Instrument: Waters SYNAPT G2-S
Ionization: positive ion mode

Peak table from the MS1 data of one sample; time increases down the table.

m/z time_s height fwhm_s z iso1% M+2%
666.7594 593 3.7e4 26 1 14 58
470.8055 593 3.4e4 17 - - -
334.8921 593 3.1e4 17 - - -
804.6705 593 3.0e4 21 - - -
806.6690 593 2.6e4 17 1 19 32
236.9154 593 2.1e4 17 - - -
608.7165 593 2.0e4 21 - - -
138.9388 593 2.0e4 17 - - -
412.7637 593 2.0e4 21 - - -
510.7404 593 1.7e4 17 - - -
290.8831 593 1.5e4 17 - - -
570.7804 593 1.5e4 21 - - -
330.8183 593 1.5e4 17 - - -
472.8039 593 1.4e4 17 - - -
180.8722 593 1.3e4 30 - - -
762.6596 593 1.2e4 21 - - -
526.7715 593 1.2e4 17 - - -
624.7483 593 1.2e4 21 - - -
610.7157 593 1.2e4 21 - - -
428.7949 593 1.2e4 17 - - -
708.6923 593 9.8e3 17 - - -
512.7389 593 8.7e3 17 - - -
414.7624 593 8.6e3 17 - - -
303.9384 597 3.0e4 12 - - -
314.7871 597 1.9e4 33 - - -
370.7536 597 1.2e4 38 - - -
746.6282 597 9.7e3 26 1 50 83
566.7057 597 8.7e3 17 - - -
452.6987 602 1.4e4 38 - - -
272.9773 602 8.3e3 17 - - -
447.0243 606 2.7e4 12 - - -
371.1126 606 2.0e4 12 - - -
409.0687 606 1.6e4 12 - - -
163.1163 606 1.0e4 22 - - -
639.2013 606 9.2e3 12 - - -
348.0700 611 6.2e4 14 - - -
378.0992 611 1.4e4 14 - - -
385.1283 619 3.0e5 12 - - -
136.0623 619 1.1e5 16 1 6 -
236.0796 619 8.4e4 12 - - -
130.0505 619 5.9e4 17 - - -
422.1052 619 5.0e4 16 1 9 -
222.9883 623 2.0e5 17 - - -
461.0398 623 4.0e4 17 - - -
364.0634 623 2.9e4 12 - - -
276.1442 623 2.2e4 17 - - -
397.1589 623 1.3e4 12 - - -
189.0873 623 1.2e4 12 - - -
333.0695 623 1.2e4 21 - - -
588.1893 627 1.7e5 16 1 25 11
248.1129 627 9.7e4 12 - - -
359.2033 627 9.6e4 12 1 16 -
334.1858 627 9.2e4 12 - - -
302.1596 627 9.2e3 12 - - -
332.1701 632 1.7e5 14 - - -
347.0848 632 9.4e4 17 1 11 -
110.0718 632 8.2e4 21 - - -
273.1080 632 5.1e4 17 - - -
156.0771 632 4.3e4 21 - - -
291.1184 632 3.9e4 17 - - -
225.0872 632 2.9e4 17 - - -
296.0656 632 2.9e4 17 - - -
104.1075 632 2.8e4 17 - - -
309.1291 632 2.4e4 17 - - -
385.0403 632 2.0e4 17 - - -
208.0605 632 1.9e4 17 - - -
369.2491 632 1.7e4 38 1 20 -
328.0906 632 1.4e4 12 - - -
147.0769 632 1.3e4 17 - - -
264.9984 632 1.0e4 12 - - -
290.1598 635 6.3e5 17 - - -
350.0843 635 3.5e4 17 - - -
217.1296 635 2.3e4 25 - - -
268.0516 635 9.0e3 22 - - -
526.0379 640 6.4e4 17 - - -
270.0642 640 4.3e4 22 - - -
488.0824 640 2.7e4 12 - - -
528.0370 640 1.3e4 12 - - -
450.1266 640 1.2e4 12 - - -
276.1443 644 1.8e6 17 1 11 -
262.1286 644 1.9e5 17 - - -
288.2278 644 1.3e4 12 - - -
160.1338 649 5.3e5 16 - - -
296.0661 649 5.0e5 12 1 7 -
348.0703 649 1.9e5 12 - - -
236.9926 649 8.5e4 16 - - -
101.0603 649 5.2e4 16 - - -
334.1856 649 5.2e4 12 - - -
376.1967 649 9.9e3 25 - - -
258.1104 652 4.0e6 12 1 8 1
104.1078 652 2.1e6 12 1 4 -
184.0737 652 2.2e5 12 - - -
646.0434 652 8.6e4 12 - - -
683.9991 652 6.5e4 12 - - -
125.0003 652 3.6e4 12 - - -
138.0556 652 1.7e4 12 - - -
721.9547 652 1.0e4 21 - - -
442.9647 656 1.6e5 12 - - -
342.1386 656 2.3e4 17 1 15 -
240.0996 656 2.2e4 12 - - -
144.0660 656 2.0e4 16 - - -
524.0565 656 1.9e4 16 - - -
381.0790 661 8.6e5 17 1 12 7
306.1546 661 2.1e5 12 1 13 -
365.1050 661 1.5e5 17 1 13 -
380.0947 661 1.1e5 17 - - -
324.1284 661 4.2e4 17 1 11 -
162.0765 661 3.2e4 17 - - -
145.0501 661 2.9e4 17 - - -
401.1229 661 2.2e4 14 - - -
292.1023 661 2.1e4 26 - - -
364.1210 661 1.5e4 17 - - -
163.0606 661 1.1e4 17 - - -
325.1135 661 1.1e4 21 - - -
127.0394 661 1.1e4 21 - - -
428.0363 661 8.1e3 35 - - -
369.2127 665 4.5e4 22 1 20 -
361.2077 665 3.7e4 26 - - -
178.0725 665 1.6e4 14 - - -
314.1356 665 1.5e4 12 - - -
388.1724 665 1.5e4 17 - - -
421.1210 665 9.7e3 12 - - -
261.1448 670 4.1e6 14 1 11 -
386.0258 670 1.8e5 14 - - -
344.1466 670 1.6e5 14 - - -
550.1259 670 7.0e4 14 - - -
357.2128 670 4.9e4 22 1 18 -
348.0702 673 3.8e6 14 1 11 2
136.0624 673 1.6e6 14 1 5 -
442.9646 673 9.5e4 12 - - -
370.0519 673 4.1e4 21 - - -
208.0605 673 1.8e4 21 - - -
250.0933 673 1.5e4 17 - - -
374.1565 673 1.1e4 14 - - -
186.1063 673 8.9e3 26 - - -
426.9906 678 2.4e5 16 - - -
611.0246 678 7.1e4 12 - - -
405.0086 678 3.6e4 12 - - -
273.1088 678 3.4e4 21 - - -
225.0870 678 2.3e4 21 - - -
291.1185 678 2.2e4 30 - - -
216.0868 678 1.9e4 12 - - -
309.1285 678 1.1e4 25 - - -
274.0919 678 1.0e4 37 - - -
288.1073 678 9.4e3 16 - - -
392.0335 682 1.2e4 21 - - -
248.1128 682 7.6e3 12 - - -
260.1714 686 6.2e4 16 - - -
296.0659 686 2.9e4 26 - - -
331.1106 686 1.7e4 16 - - -
305.0837 686 1.6e4 21 - - -
615.1734 686 1.6e4 16 - - -
631.1484 686 1.4e4 12 - - -
353.0923 686 9.3e3 12 - - -
347.0853 686 8.8e3 12 - - -
128.9539 691 1.6e5 21 - - -
256.9796 691 8.2e4 17 - - -
186.9122 691 6.5e4 17 - - -
142.9484 691 5.7e4 17 - - -
316.9205 691 3.6e4 17 - - -
104.9928 691 2.9e4 17 - - -
274.9099 691 2.7e4 21 - - -
280.0919 691 2.4e4 30 1 9 -
234.9175 691 2.3e4 17 - - -
400.9561 691 1.9e4 16 - - -
124.9380 691 1.8e4 17 - - -
186.9956 691 1.7e4 14 - - -
292.9591 691 1.6e4 14 - - -
398.9221 691 1.5e4 14 - - -
144.9277 691 1.5e4 26 - - -
356.9130 691 1.2e4 17 - - -
221.0183 691 1.2e4 21 - - -
422.8841 691 1.1e4 17 - - -
480.9248 691 9.3e3 21 - - -
250.9489 691 8.2e3 17 - - -
438.9151 691 8.0e3 14 - - -
493.1626 691 7.9e3 21 - - -
365.1053 694 1.7e5 25 1 11 3
401.2134 694 1.1e4 21 - - -
234.9978 699 1.4e4 30 - - -
364.1211 703 1.0e6 26 - - -
380.0948 703 3.5e5 17 1 12 8
450.0178 703 1.5e5 12 - - -
471.9997 703 9.5e4 12 - - -
244.0792 703 8.3e4 17 1 8 -
366.1255 703 2.1e4 21 - - -
143.0317 703 1.3e4 17 - - -
296.9532 703 1.1e4 12 - - -
314.9635 703 9.7e3 12 - - -
260.0532 703 8.2e3 21 - - -
428.0362 708 1.7e5 16 - - -
189.1600 708 2.6e4 21 - - -
324.0457 708 1.3e4 17 - - -
668.1560 712 9.4e4 13 1 26 -
259.1289 712 6.6e4 13 - - -
277.1392 712 6.0e4 13 1 20 -
213.1234 712 5.9e4 13 - - -
130.0867 712 2.3e4 21 - - -
425.1959 712 1.9e4 13 - - -
484.2756 712 1.8e4 39 1 30 -
258.1097 712 1.8e4 35 - - -
684.1995 712 1.1e4 47 - - -
324.1288 716 8.0e5 16 1 11 -
342.1394 716 5.8e5 16 1 11 -
306.1182 716 5.3e5 16 1 11 -
288.1078 716 3.2e5 13 - - -
162.0765 716 1.7e5 16 1 5 -
144.0660 716 1.0e5 21 - - -
180.0869 716 8.9e4 16 - - -
222.0974 716 7.7e4 16 - - -
204.0867 716 5.8e4 16 - - -
346.0409 716 5.8e4 30 - - -
156.0659 716 4.9e4 21 - - -
126.0555 716 3.5e4 16 - - -
184.0735 716 2.8e4 16 - - -
145.0498 716 1.9e4 13 - - -
426.9908 716 1.8e4 13 - - -
702.1270 716 1.8e4 21 - - -
138.0554 716 1.6e4 21 - - -
127.0392 716 1.5e4 13 - - -
283.0187 721 1.0e5 13 - - -
349.0702 721 7.1e4 18 - - -
265.0083 721 4.1e4 13 - - -
567.1968 721 2.3e4 26 - - -
130.0505 721 2.2e4 18 - - -
112.0511 721 2.1e4 18 - - -
305.0007 721 1.9e4 13 - - -
273.1080 721 1.1e4 30 - - -
320.9747 721 1.0e4 18 - - -
225.0873 721 1.0e4 25 - - -
208.0607 721 9.3e3 21 - - -
291.1184 721 8.5e3 30 - - -
292.1026 721 8.1e3 18 - - -
246.0818 721 7.7e3 21 - - -
449.0763 724 5.3e4 12 - - -
465.0504 724 2.4e4 12 - - -
425.2384 724 1.6e4 18 - - -
457.1676 724 1.5e4 17 - - -
148.0611 724 1.2e4 18 - - -
255.1341 724 1.0e4 23 - - -
177.0333 724 8.1e3 12 - - -
231.0437 724 8.1e3 23 - - -
680.2009 729 1.4e4 14 - - -
748.1213 729 8.8e3 17 - - -
365.2019 729 7.9e3 14 - - -
422.2237 733 5.1e4 14 - - -
299.0133 733 3.4e4 12 - - -
568.1869 733 1.7e4 30 - - -
428.0359 738 3.3e5 21 1 10 -
508.0017 738 1.8e5 12 - - -
239.1502 738 1.3e5 16 - - -
283.0183 738 6.4e4 16 - - -
136.0621 738 5.6e4 21 1 6 -
450.0179 738 3.8e4 21 - - -
646.1608 738 2.9e4 21 - - -
465.9915 738 1.1e4 16 - - -
670.1791 738 9.1e3 21 - - -
298.9925 738 8.0e3 26 - - -
304.1608 742 1.3e5 16 - - -
416.2229 742 1.7e4 12 - - -
584.1569 742 7.8e3 21 1 25 -
272.1713 745 1.0e4 47 1 16 -
776.2122 751 1.5e5 14 1 50 13
348.0697 751 7.4e4 18 - - -
379.1033 751 2.7e4 14 - - -
798.1956 751 2.5e4 21 - - -
346.0876 751 2.2e4 14 - - -
370.0979 751 1.8e4 14 - - -
759.2030 751 1.5e4 18 - - -
789.3837 751 1.1e4 18 1 19 -
848.9019 751 9.0e3 26 - - -
613.1582 754 7.6e6 18 1 33 17
484.1156 754 1.7e6 18 1 17 -
355.0734 754 7.0e5 18 - - -
635.1394 754 5.3e5 18 1 21 -
651.1132 754 3.4e5 18 - - -
538.1256 754 2.6e5 14 - - -
130.0503 754 1.9e5 14 - - -
307.0827 754 1.6e5 18 - - -
409.0837 754 1.3e5 18 - - -
231.0434 754 9.8e4 14 - - -
308.0888 754 8.5e4 14 - - -
257.0765 754 3.4e4 18 - - -
243.0431 754 3.4e4 18 - - -
550.1253 754 3.2e4 18 - - -
177.0330 754 2.4e4 18 - - -
179.0488 754 2.2e4 14 - - -
421.0834 754 1.7e4 18 - - -
479.2441 754 8.2e3 21 - - -
527.1569 759 1.7e6 14 1 18 4
543.1310 759 9.9e5 14 1 18 9
526.1728 759 9.1e4 18 - - -
542.1467 759 5.8e4 18 - - -
486.1802 759 5.5e4 18 - - -
504.1910 759 4.1e4 18 - - -
180.0880 759 2.7e4 18 - - -
325.1123 759 1.4e4 23 - - -
162.0765 759 1.1e4 18 - - -
145.0500 759 9.9e3 18 - - -
232.1403 759 9.9e3 18 - - -
324.1284 759 9.9e3 18 - - -
246.0969 763 1.2e4 17 - - -
246.1810 763 1.1e4 21 - - -
508.0018 768 2.7e4 25 1 10 -
664.7832 768 1.1e4 30 2 60 -
232.0369 780 1.8e4 14 - - -
771.2631 780 1.3e4 14 - - -
431.2352 780 1.2e4 26 - - -
151.0870 780 9.8e3 14 - - -
184.0739 789 2.2e6 17 1 5 -
125.0004 789 1.3e5 17 - - -
104.1076 789 9.9e4 17 - - -
778.3814 789 1.2e4 22 - - -
295.1496 798 1.8e4 21 - - -
259.1286 798 1.0e4 21 - - -
812.0726 798 9.2e3 17 3 81 -
277.1392 798 9.1e3 26 - - -
504.1910 801 2.6e4 17 - - -
759.3678 801 1.1e4 12 - - -
542.1467 805 6.3e4 12 - - -
526.1727 805 3.6e4 12 - - -
785.9939 823 8.0e3 43 - - -
746.2080 828 1.5e4 12 - - -
825.7973 828 9.0e3 26 - - -
832.4062 828 7.8e3 42 2 60 -
842.0999 828 7.8e3 30 - - -
704.1989 831 5.8e4 17 - - -
666.2429 831 4.3e4 17 1 26 -
688.2250 831 3.3e4 17 - - -
839.4525 835 3.3e4 16 - - -
839.5052 835 2.8e4 16 1 35 15
799.6225 835 2.8e4 16 - - -
839.4056 835 2.7e4 30 1 25 40
799.5763 835 2.6e4 21 - - -
799.5257 835 2.6e4 21 - - -
839.5545 835 2.5e4 16 - - -
763.2319 835 2.5e4 16 - - -
763.1857 835 2.5e4 16 - - -
799.4800 835 2.4e4 16 - - -
839.3072 835 2.0e4 12 1 30 -
799.3854 835 1.9e4 21 - - -
799.3333 835 1.7e4 30 3 102 -
763.2781 835 1.5e4 12 - - -
763.3666 835 1.5e4 21 - - -
730.0499 835 1.4e4 26 - - -
730.1767 835 1.2e4 12 - - -
763.0944 835 1.1e4 25 - - -
839.2015 835 1.1e4 12 2 79 -
785.7939 835 1.0e4 30 - - -
801.3838 835 1.0e4 38 - - -
839.2627 835 9.8e3 30 3 234 -
839.1540 835 9.3e3 17 2 165 -
841.2515 835 7.9e3 17 1 70 -
705.1833 840 4.2e5 17 1 23 11
689.2091 840 3.0e5 17 1 24 6
808.7425 840 1.4e4 17 1 43 28
808.7965 840 1.3e4 30 1 42 -
808.8423 840 1.1e4 26 1 62 -
808.9988 840 1.0e4 33 - - -
808.9481 844 8.3e3 21 - - -
769.2415 870 7.6e3 26 - - -
704.1984 873 5.7e4 17 - - -
666.2421 873 3.0e4 22 - - -
688.2247 873 2.0e4 14 - - -
613.1575 873 1.0e4 43 1 26 -
846.0667 891 7.7e3 72 - - -
828.2947 899 1.3e4 33 1 32 -
765.0868 899 8.8e3 26 - - -
769.1483 903 7.8e3 52 - - -
814.2316 908 1.3e4 21 - - -
814.4141 908 8.8e3 30 - - -
605.3080 912 4.3e4 21 2 65 -
746.3809 912 1.4e4 21 - - -
814.1427 912 1.3e4 21 - - -
814.0544 912 1.2e4 25 - - -
829.4264 912 1.1e4 12 - - -
746.2149 912 1.1e4 25 2 47 -
746.2959 912 1.1e4 30 - - -
813.9566 912 1.1e4 21 - - -
298.1870 917 7.9e3 59 - - -
239.1138 917 7.9e3 59 - - -
347.1211 920 2.6e4 17 1 12 -
309.1652 920 1.8e4 21 1 12 -
404.1743 920 1.8e4 21 1 19 -
360.1848 920 9.7e3 21 1 19 -
225.1233 920 9.2e3 24 - - -
291.1547 920 7.9e3 24 - - -
832.2385 924 7.4e4 29 1 77 66
266.1597 924 1.6e4 24 1 12 -
203.1506 929 1.9e5 25 1 9 2
158.1293 929 1.3e4 25 - - -
116.0711 929 1.1e4 29 - - -
841.6693 946 8.8e3 29 1 69 -
829.6651 949 1.2e4 25 1 45 -
815.6498 949 1.1e4 24 1 49 -
841.6637 949 1.0e4 24 1 61 -
803.6494 949 9.3e3 25 1 39 21
355.0694 953 1.7e4 90 1 30 21
843.6801 953 1.6e4 32 1 56 -
281.0510 953 1.3e4 155 1 25 15
341.0176 953 7.6e3 86 1 30 -
817.6648 957 1.4e4 32 1 41 20
831.6800 957 1.4e4 29 1 51 23
822.7523 957 8.3e3 24 - - -
848.7666 957 7.8e3 24 1 52 -
845.6950 966 1.6e4 32 1 57 20
758.2197 1035 6.1e4 238 1 72 56
685.2021 1035 3.4e4 246 - - -
684.2014 1055 5.4e4 238 - - -
686.2002 1055 2.6e4 238 - - -
687.1999 1072 1.1e4 238 - - -
